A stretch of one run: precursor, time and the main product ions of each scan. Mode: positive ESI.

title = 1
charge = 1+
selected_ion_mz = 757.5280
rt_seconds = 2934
M/Z|Abundance
184.054|487
185.018|126
186.111|55
205.183|30
253.212|29
265.273|42
325.359|28
339.400|999
367.299|32
388.129|20
419.312|300
426.048|54
441.279|55
505.536|59
518.334|28
532.880|47
576.566|52
613.208|25
635.627|37
644.106|15
659.648|32
665.666|76
673.134|30
683.531|113
697.620|105
698.603|101
699.650|54
701.394|35
707.265|20
716.568|26
721.889|45
725.771|14
739.528|565
740.700|152
END

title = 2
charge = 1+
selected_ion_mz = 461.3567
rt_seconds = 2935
M/Z|Abundance
113.122|53
137.109|29
141.115|713
149.060|92
155.175|582
287.968|31
289.150|999
303.104|758
307.172|308
321.238|390
328.239|39
401.297|39
404.264|45
405.069|78
412.122|18
443.418|165
444.244|62
452.886|38
END

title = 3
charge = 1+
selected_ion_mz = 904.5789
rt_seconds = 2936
M/Z|Abundance
183.990|155
265.334|107
286.993|583
299.355|87
404.398|187
431.165|101
476.674|122
480.086|118
533.266|266
563.349|98
573.428|125
583.115|252
583.771|160
586.502|133
603.377|125
605.628|510
606.680|127
639.787|90
662.614|171
664.401|119
707.693|175
710.542|154
719.671|148
742.634|215
745.513|150
759.784|113
819.669|423
845.412|245
846.703|802
868.755|181
869.468|189
876.571|91
877.377|211
885.793|132
886.848|999
887.722|619
END

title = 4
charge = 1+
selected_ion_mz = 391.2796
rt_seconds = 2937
M/Z|Abundance
167.004|45
195.212|148
218.044|125
274.223|160
279.179|328
280.201|71
315.329|168
325.297|38
336.208|107
337.296|159
343.066|44
350.891|50
355.234|87
372.373|113
373.388|206
391.277|999
END

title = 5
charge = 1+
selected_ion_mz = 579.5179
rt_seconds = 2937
M/Z|Abundance
93.069|146
94.072|47
95.084|999
96.088|306
97.063|24
97.100|379
98.103|127
99.079|35
107.084|127
108.087|41
109.100|618
110.103|216
111.115|115
112.119|47
113.095|28
121.100|308
122.103|127
123.115|219
124.118|107
135.115|240
136.119|122
137.131|78
138.134|38
149.131|122
150.134|56
151.146|35
152.149|26
163.146|43
165.161|40
239.233|33
240.237|23
247.238|27
248.241|37
265.249|46
266.253|56
579.521|72
END

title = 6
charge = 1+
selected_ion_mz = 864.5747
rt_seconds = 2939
M/Z|Abundance
183.965|999
395.144|150
442.660|94
476.550|173
509.954|69
526.140|208
552.487|181
567.495|248
570.443|968
591.569|88
606.255|156
607.550|218
608.467|105
632.451|86
647.347|118
649.450|142
665.376|387
679.460|202
681.560|342
715.429|118
753.734|255
763.545|289
766.713|87
786.519|253
793.724|223
804.066|336
805.842|503
808.498|89
820.415|169
829.659|537
835.639|228
846.566|784
847.222|291
848.025|265
855.521|487
856.223|327
END

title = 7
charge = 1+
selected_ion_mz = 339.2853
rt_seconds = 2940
M/Z|Abundance
93.069|33
95.084|126
97.064|20
97.100|92
107.084|41
109.100|96
111.079|19
111.115|42
121.100|115
123.115|38
125.095|19
125.131|8
127.110|6
135.115|111
137.130|13
139.110|26
149.130|60
151.146|17
153.125|21
163.146|27
165.162|15
167.141|11
177.161|17
179.176|5
181.156|7
191.177|9
205.192|5
247.239|46
265.249|57
339.285|999
END

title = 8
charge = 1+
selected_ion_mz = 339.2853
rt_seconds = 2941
M/Z|Abundance
79.083|19
93.036|50
95.087|160
97.044|88
107.115|30
109.059|97
121.159|143
123.165|52
125.121|38
135.083|251
137.118|95
139.025|46
151.158|67
153.160|49
163.159|109
166.013|14
167.124|48
169.169|14
177.153|40
181.224|47
191.217|77
195.200|25
205.111|11
207.124|16
209.239|20
213.223|15
227.154|13
247.200|536
251.319|16
263.212|17
265.222|999
265.887|12
303.316|24
321.332|136
322.350|30
339.286|763
END

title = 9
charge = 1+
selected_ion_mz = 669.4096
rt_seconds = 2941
M/Z|Abundance
174.118|27
197.050|22
373.206|119
407.462|156
422.372|52
445.103|105
498.325|24
520.469|17
539.560|77
613.293|999
614.413|167
621.550|106
649.839|369
652.501|76
END

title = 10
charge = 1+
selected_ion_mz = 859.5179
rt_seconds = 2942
M/Z|Abundance
95.084|17
109.100|11
184.071|117
185.074|14
203.050|19
239.233|10
265.005|39
265.249|19
283.015|999
415.215|12
577.510|221
599.492|33
617.501|16
859.524|14
END

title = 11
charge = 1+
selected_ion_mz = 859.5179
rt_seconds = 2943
M/Z|Abundance
184.000|19
264.967|28
282.919|999
577.528|344
595.468|13
599.520|364
603.408|25
617.608|49
621.428|11
841.678|23
END

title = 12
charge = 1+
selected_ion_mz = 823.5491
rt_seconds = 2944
M/Z|Abundance
184.029|172
221.947|125
224.010|70
305.880|96
386.283|171
387.273|268
459.436|350
460.172|112
465.696|116
485.297|672
519.521|86
563.537|158
564.497|86
604.410|153
605.394|402
609.337|77
637.533|195
655.756|70
684.712|102
706.877|69
720.542|107
722.588|77
725.827|210
738.222|125
749.598|73
764.170|71
764.794|204
767.545|124
779.543|84
781.635|104
787.319|86
791.538|88
792.715|73
801.213|188
805.598|999
806.940|161
END

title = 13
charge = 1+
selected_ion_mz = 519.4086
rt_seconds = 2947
M/Z|Abundance
124.030|41
149.974|45
170.186|82
178.923|74
183.184|39
195.112|66
227.266|98
246.097|53
262.213|224
263.307|370
264.302|32
284.129|118
311.353|154
335.164|35
340.332|60
353.998|67
379.282|76
392.287|319
393.193|62
403.350|67
412.392|52
425.258|63
433.247|116
459.416|58
461.671|96
463.218|116
474.421|60
477.307|187
483.427|108
487.149|82
489.594|64
498.314|31
501.383|999
502.292|244
503.237|63
504.297|260
END

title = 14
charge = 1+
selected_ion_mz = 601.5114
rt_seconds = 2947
M/Z|Abundance
91.053|117
93.069|371
95.084|590
97.063|63
97.100|180
105.069|87
107.084|290
109.100|413
111.115|55
117.069|34
119.084|97
121.099|397
123.079|37
123.115|223
131.084|94
133.099|84
135.115|247
137.131|71
145.099|71
147.115|66
149.130|101
151.146|46
159.114|118
161.130|48
163.146|56
173.130|66
175.146|39
177.162|71
205.192|156
239.234|85
263.233|42
271.238|96
313.269|999
341.301|231
367.279|96
601.510|712
END

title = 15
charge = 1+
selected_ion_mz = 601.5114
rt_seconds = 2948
M/Z|Abundance
145.182|15
177.149|12
205.134|21
211.161|11
239.233|19
243.232|16
247.206|19
257.129|11
261.237|10
263.231|20
265.227|29
271.189|88
289.326|13
311.310|12
313.252|999
314.305|19
317.176|12
319.244|22
321.321|12
339.302|41
341.332|262
345.326|46
367.327|16
509.552|11
527.592|25
END

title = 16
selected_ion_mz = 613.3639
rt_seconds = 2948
M/Z|Abundance
97.100|10
443.169|11
444.174|48
445.178|57
499.233|57
500.236|485
501.239|999
556.298|101
557.300|467
613.363|67
END

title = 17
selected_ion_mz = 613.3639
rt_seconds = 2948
M/Z|Abundance
151.148|12
171.214|12
213.077|11
227.135|11
269.265|13
270.236|50
271.187|25
281.803|12
307.286|22
308.241|11
327.241|125
341.414|19
353.323|11
379.276|15
500.299|48
501.387|110
539.716|12
552.790|12
556.336|203
557.385|999
558.293|24
END

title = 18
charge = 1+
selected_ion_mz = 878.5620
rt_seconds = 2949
M/Z|Abundance
183.996|560
301.117|149
304.226|56
339.666|99
359.068|80
392.198|52
438.521|162
451.486|61
500.253|109
502.358|102
549.258|193
577.552|65
597.700|196
611.329|66
621.611|75
640.314|175
650.217|80
679.551|157
695.642|58
711.019|74
712.471|56
721.648|68
758.442|211
780.563|177
797.241|58
808.657|83
818.346|813
819.689|952
822.526|233
834.729|93
842.739|247
844.910|113
848.608|193
858.755|101
860.588|999
861.742|462
END

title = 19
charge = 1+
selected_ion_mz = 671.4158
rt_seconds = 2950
M/Z|Abundance
184.102|182
189.108|98
202.198|181
235.206|92
251.098|131
290.298|146
295.222|73
375.233|173
383.466|79
391.058|70
393.363|148
434.401|226
454.720|40
510.379|98
520.312|254
547.464|151
573.732|170
593.868|127
612.226|999
615.069|102
628.707|145
635.480|354
636.298|87
639.208|177
641.397|380
653.285|229
654.382|346
655.246|57
END

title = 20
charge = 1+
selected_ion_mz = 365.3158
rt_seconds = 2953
M/Z|Abundance
95.084|94
97.100|18
109.100|41
111.116|20
123.115|33
137.131|17
151.146|14
155.084|6
157.099|376
159.115|381
171.115|30
173.130|9
183.114|9
185.130|12
193.192|9
197.130|23
199.145|11
207.208|14
211.145|18
213.161|5
225.161|11
239.176|9
253.191|15
365.315|999
END

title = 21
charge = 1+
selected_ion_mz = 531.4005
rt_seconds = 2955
M/Z|Abundance
147.154|56
162.128|28
187.021|51
215.260|68
269.318|125
273.120|638
291.287|183
307.352|54
345.327|965
346.663|55
389.249|27
439.278|48
453.242|69
475.411|109
501.495|193
512.385|89
513.616|999
517.915|66
END

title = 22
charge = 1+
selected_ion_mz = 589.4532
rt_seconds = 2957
M/Z|Abundance
149.190|110
151.177|40
181.209|29
191.170|97
245.150|102
251.280|204
263.168|53
265.268|47
270.296|36
276.340|47
278.251|23
289.286|34
290.163|32
301.219|58
313.240|999
321.376|73
325.354|89
327.311|441
328.393|37
333.376|47
339.325|168
357.193|38
365.408|30
367.345|120
399.295|34
407.238|26
445.485|74
495.162|36
501.546|94
515.574|44
527.529|44
533.544|74
545.399|97
570.967|145
571.765|113
572.492|30
END

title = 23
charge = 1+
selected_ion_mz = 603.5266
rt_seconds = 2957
M/Z|Abundance
93.069|77
95.084|609
97.064|26
97.100|294
99.079|21
107.084|94
109.100|387
111.079|28
111.115|147
113.095|51
121.100|283
123.115|158
125.095|15
125.131|29
135.115|288
137.131|70
149.130|169
151.146|55
163.146|78
165.162|70
167.141|10
169.157|11
177.161|40
179.177|15
181.156|22
191.177|23
195.171|13
205.191|21
247.239|161
265.249|415
321.277|13
339.285|11
342.307|11
490.906|8
499.212|9
603.526|999
END

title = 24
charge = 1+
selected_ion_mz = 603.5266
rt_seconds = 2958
M/Z|Abundance
135.002|38
137.052|8
145.105|8
149.116|17
151.120|12
163.196|30
165.205|17
177.141|24
181.136|8
187.150|11
195.135|14
202.230|10
203.209|8
205.183|14
219.121|14
223.107|13
247.161|147
251.234|18
265.184|596
266.316|34
303.259|24
313.136|11
314.287|33
321.277|327
322.384|24
323.313|13
339.253|23
342.416|25
343.332|8
459.522|9
511.572|23
529.568|131
533.708|8
547.541|18
585.825|8
603.528|999
END

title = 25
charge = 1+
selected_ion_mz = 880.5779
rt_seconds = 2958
M/Z|Abundance
99.004|21
108.019|14
118.004|14
124.999|22
136.081|13
143.120|14
146.978|19
162.798|15
184.071|999
184.906|14
217.843|14
249.273|18
286.986|143
292.231|15
305.000|21
505.869|23
577.489|15
754.368|14
END

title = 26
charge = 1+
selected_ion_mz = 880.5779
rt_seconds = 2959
M/Z|Abundance
184.013|141
286.894|999
305.046|82
337.240|50
437.246|88
440.336|69
489.337|52
546.462|39
552.439|48
571.503|46
603.584|81
614.595|38
625.415|118
648.558|64
660.654|56
662.477|65
689.589|43
695.677|37
697.635|175
714.650|35
720.218|52
738.609|52
739.784|61
740.469|38
774.348|51
780.271|114
781.954|47
792.861|35
793.840|99
820.673|143
821.660|371
822.695|100
845.290|54
861.953|62
862.783|466
863.732|203
END

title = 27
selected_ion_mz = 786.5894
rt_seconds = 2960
M/Z|Abundance
183.970|999
185.075|19
185.949|18
392.316|19
437.150|26
460.306|13
482.481|28
504.481|23
505.548|12
522.245|19
568.399|40
601.599|179
603.676|38
627.802|15
645.646|24
672.381|13
688.594|20
726.047|13
727.574|63
728.497|14
730.477|18
768.559|545
END

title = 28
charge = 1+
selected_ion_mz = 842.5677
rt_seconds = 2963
M/Z|Abundance
184.087|650
205.224|86
237.945|47
266.106|112
378.207|89
423.429|79
424.213|43
425.943|88
439.191|69
500.559|112
522.952|137
546.434|98
547.410|64
562.548|60
588.392|119
598.536|97
621.727|47
659.771|568
670.646|44
675.485|77
684.671|70
731.437|65
740.388|194
755.456|58
768.560|114
779.990|150
782.596|212
783.570|839
784.895|405
796.576|112
798.516|99
806.492|51
810.622|142
812.429|76
824.678|999
825.654|108
END

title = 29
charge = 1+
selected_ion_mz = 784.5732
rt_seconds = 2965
M/Z|Abundance
184.070|740
185.012|26
186.038|12
219.144|58
261.206|15
346.306|22
371.005|11
436.278|62
437.412|123
482.530|11
509.563|15
510.382|17
518.419|20
564.465|19
565.468|52
566.536|42
601.649|36
612.484|11
620.467|25
643.580|60
644.531|11
657.495|19
671.672|15
686.671|28
696.685|12
723.677|12
725.553|80
728.643|102
741.639|36
760.432|15
766.627|999
767.549|49
769.445|61
784.570|117
END

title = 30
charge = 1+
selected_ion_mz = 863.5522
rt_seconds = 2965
M/Z|Abundance
100.860|56
135.925|56
136.061|60
172.069|56
178.118|55
184.071|999
185.076|123
197.181|65
206.826|54
264.265|152
266.274|78
283.014|112
284.022|63
285.019|92
294.916|60
435.116|63
567.413|64
625.906|60
779.302|59
848.351|58
END

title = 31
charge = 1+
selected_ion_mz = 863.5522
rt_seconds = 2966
M/Z|Abundance
184.045|93
185.171|44
254.172|57
283.093|58
414.409|63
463.465|50
519.363|229
521.718|83
522.681|82
523.329|96
525.309|99
532.373|57
537.593|157
538.545|188
539.403|135
577.798|49
581.563|51
589.497|115
603.592|65
615.286|80
626.976|45
680.503|43
681.984|66
701.733|70
733.249|74
752.568|145
769.270|54
775.460|131
781.560|48
807.441|115
816.652|50
817.340|58
828.164|148
845.659|999
846.531|90
847.574|53
END

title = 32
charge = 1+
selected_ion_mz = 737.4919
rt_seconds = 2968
M/Z|Abundance
184.027|537
185.059|97
255.261|20
315.163|21
359.037|28
428.305|22
443.175|33
464.459|35
482.345|839
483.410|999
484.393|34
499.158|26
505.412|38
508.166|20
521.279|32
525.612|48
552.412|36
554.547|20
555.512|30
559.528|22
564.621|35
591.326|26
596.559|126
639.442|72
661.750|34
662.420|22
676.436|33
677.761|88
678.681|98
679.673|91
680.590|65
681.589|46
694.551|20
718.810|38
719.864|174
720.532|91
END

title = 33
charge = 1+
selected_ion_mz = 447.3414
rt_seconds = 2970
M/Z|Abundance
141.073|486
148.965|86
167.111|11
286.784|12
289.074|999
307.233|227
429.447|100
END

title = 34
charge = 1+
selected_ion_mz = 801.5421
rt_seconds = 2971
M/Z|Abundance
184.106|999
185.029|103
185.881|59
219.100|84
251.252|40
280.300|37
293.232|64
409.304|66
425.368|92
461.339|40
463.317|107
496.375|32
503.377|27
517.333|93
519.542|70
532.644|54
541.376|37
545.612|136
560.379|44
563.619|125
577.186|37
603.638|60
616.709|42
618.592|106
644.918|43
663.623|37
739.667|113
741.374|72
742.535|154
743.717|46
744.742|76
758.591|30
773.061|111
782.979|183
783.666|289
784.585|49
END

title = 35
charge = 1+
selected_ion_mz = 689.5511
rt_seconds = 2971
M/Z|Abundance
149.179|150
184.170|753
185.232|206
316.273|152
332.268|162
476.368|259
515.581|380
558.742|924
615.771|999
637.637|646
665.224|765
670.372|212
671.551|312
672.967|221
END

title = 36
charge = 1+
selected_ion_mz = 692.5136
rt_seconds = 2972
M/Z|Abundance
184.098|999
185.075|131
456.340|13
483.461|27
493.364|40
505.612|94
519.540|23
544.736|87
569.447|105
620.682|21
621.566|27
632.300|20
634.466|14
649.773|14
674.526|24
675.694|58
END

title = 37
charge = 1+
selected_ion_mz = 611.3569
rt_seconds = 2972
M/Z|Abundance
97.100|40
111.116|23
115.085|20
355.067|22
356.067|30
443.171|129
499.233|999
555.294|190
611.356|15
END

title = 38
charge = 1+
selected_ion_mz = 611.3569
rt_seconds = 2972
M/Z|Abundance
130.830|52
135.036|29
137.144|33
161.159|13
169.213|80
175.136|22
177.063|17
179.182|16
181.153|12
184.951|19
199.243|34
203.153|71
247.256|16
267.258|14
269.281|315
270.213|28
271.169|82
281.193|56
283.277|17
287.148|85
307.228|95
313.139|71
499.223|117
513.543|26
518.109|29
555.245|999
568.535|21
602.074|24
END

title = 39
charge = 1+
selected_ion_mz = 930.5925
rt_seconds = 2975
M/Z|Abundance
287.021|747
310.368|304
321.174|189
341.233|264
485.254|442
502.754|212
576.511|204
609.596|202
619.810|540
632.476|421
638.502|193
645.348|356
648.437|486
649.358|411
660.935|227
670.535|360
671.686|173
686.716|332
688.446|193
728.944|280
729.890|167
737.945|173
762.118|374
791.369|227
813.663|782
835.855|226
836.887|240
843.807|508
870.948|180
872.618|702
876.810|258
887.737|293
888.821|480
911.813|683
912.729|999
913.675|514
END

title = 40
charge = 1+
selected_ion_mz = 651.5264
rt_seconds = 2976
M/Z|Abundance
91.053|999
93.069|695
95.048|76
95.084|968
97.100|249
105.069|701
107.084|327
109.100|583
111.115|96
115.052|68
117.068|611
119.084|633
121.100|184
123.115|203
129.068|313
131.084|790
133.099|300
135.115|87
141.068|89
143.084|262
145.099|427
147.115|149
155.083|84
157.099|195
159.115|265
161.130|71
169.099|95
171.114|148
173.130|112
183.114|66
184.071|722
185.074|111
185.129|72
201.161|77
341.301|115
651.530|82
END

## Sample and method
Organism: Homo sapiens
Mass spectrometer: LTQ Orbitrap Velos
This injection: extract: MPLEx chloroform/methanol, organic phase (lipids); method: lipidomics LC-MS/MS, positive mode, C18 column, LTQ Orbitrap Velos; strain: Calu-3; material: cultured lung cells, lipid extract; time: 7 h; treatment: pandemic H1N1 influenza virus (Cal04)
Project: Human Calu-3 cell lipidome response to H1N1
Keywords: omics, lipidomics, H7N9
